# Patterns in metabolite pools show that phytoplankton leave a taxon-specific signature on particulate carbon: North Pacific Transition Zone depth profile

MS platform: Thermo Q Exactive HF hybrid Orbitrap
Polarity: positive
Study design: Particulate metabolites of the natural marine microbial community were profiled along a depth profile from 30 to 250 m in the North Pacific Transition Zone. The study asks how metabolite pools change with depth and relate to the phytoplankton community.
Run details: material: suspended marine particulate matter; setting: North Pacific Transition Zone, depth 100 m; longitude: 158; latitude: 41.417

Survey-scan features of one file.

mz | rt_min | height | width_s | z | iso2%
95.086 | 6.56 | 3.5e4 | 22 | - | -
242.223 | 6.57 | 5.8e4 | 173 | - | -
154.086 | 6.57 | 4.1e4 | 35 | - | -
149.071 | 6.59 | 5.1e4 | 282 | - | -
421.233 | 6.59 | 3.8e4 | 36 | - | -
140.071 | 6.59 | 3.2e4 | 15 | - | -
198.113 | 6.60 | 1.3e5 | 152 | - | -
131.163 | 6.60 | 5.2e4 | 138 | - | -
242.284 | 6.60 | 3.8e4 | 29 | - | -
150.092 | 6.60 | 3.5e4 | 10 | - | -
177.102 | 6.60 | 3.2e4 | 8 | - | -
357.967 | 6.60 | 3.0e4 | 8 | - | -
138.066 | 6.62 | 1.3e5 | 137 | - | -
439.186 | 6.62 | 5.6e4 | 13 | - | -
163.087 | 6.62 | 5.1e4 | 274 | - | -
138.091 | 6.62 | 3.8e4 | 11 | - | -
159.113 | 6.62 | 3.1e4 | 9 | - | -
199.049 | 6.62 | 2.8e4 | 13 | - | -
461.168 | 6.63 | 4.5e4 | 8 | - | -
182.104 | 6.63 | 3.9e4 | 18 | - | -
218.103 | 6.63 | 3.6e4 | 7 | - | -
209.103 | 6.63 | 3.4e4 | 16 | - | -
132.077 | 6.63 | 3.4e4 | 7 | - | -
135.092 | 6.63 | 3.3e4 | 13 | - | -
373.962 | 6.63 | 3.2e4 | 10 | - | -
161.082 | 6.63 | 3.2e4 | 43 | - | -
354.051 | 6.63 | 3.1e4 | 13 | - | -
153.114 | 6.63 | 2.8e4 | 8 | - | -
200.103 | 6.63 | 2.8e4 | 6 | - | -
228.098 | 6.65 | 1.4e5 | 18 | - | -
215.103 | 6.65 | 5.1e4 | 30 | - | -
113.054 | 6.65 | 4.6e4 | 15 | - | -
336.147 | 6.65 | 4.3e4 | 19 | - | -
226.108 | 6.65 | 4.2e4 | 58 | - | -
174.113 | 6.65 | 3.3e4 | 9 | - | -
717.128 | 6.65 | 3.3e4 | 8 | - | -
153.139 | 6.65 | 3.3e4 | 8 | - | -
167.101 | 6.65 | 3.2e4 | 6 | - | -
300.192 | 6.66 | 9.8e4 | 114 | - | -
192.113 | 6.66 | 5.9e4 | 376 | - | -
